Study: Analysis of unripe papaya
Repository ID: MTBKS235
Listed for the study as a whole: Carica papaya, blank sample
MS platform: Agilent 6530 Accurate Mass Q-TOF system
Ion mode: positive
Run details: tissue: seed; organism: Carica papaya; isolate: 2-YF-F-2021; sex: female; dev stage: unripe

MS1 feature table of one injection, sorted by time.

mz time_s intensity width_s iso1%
232.979 694 1.6e3 7 -
152.037 695 1.6e3 16 -
152.034 695 1.5e3 2 -
175.977 695 1.3e3 14 -
223.989 696 1.3e3 9 -
169.053 696 1.3e3 8 -
128.953 697 1.5e3 4 -
128.023 698 1.8e3 4 -
140.955 698 1.7e3 14 -
182.978 698 2.0e3 13 -
152.036 698 1.4e3 1 -
158.003 699 1.5e3 4 -
128.951 700 1.6e3 43 -
129.021 701 1.5e3 25 -
116.053 701 1.7e3 19 -
185.064 701 1.2e3 8 -
169.051 702 1.2e3 4 -
151.949 702 2.3e3 20 -
128.953 703 1.3e3 11 -
122.964 703 1.4e3 20 -
169.050 704 1.2e3 5 -
158.000 705 1.7e3 4 -
185.065 705 1.3e3 4 -
175.974 705 1.3e3 9 -
128.027 705 1.5e3 2 -
223.986 705 1.4e3 3 -
129.022 707 1.3e3 23 -
158.003 707 1.7e3 3 -
130.965 708 1.7e3 31 -
232.981 709 1.7e3 6 -
143.000 709 2.8e3 24 -
223.988 710 1.3e3 4 -
152.037 711 1.6e3 13 -
140.955 711 1.5e3 3 -
157.997 711 1.6e3 3 -
175.976 712 1.2e3 19 -
111.010 713 3.1e3 91 -
112.008 713 2.7e3 3 -
154.966 713 1.2e3 17 -
182.980 713 2.0e3 19 -
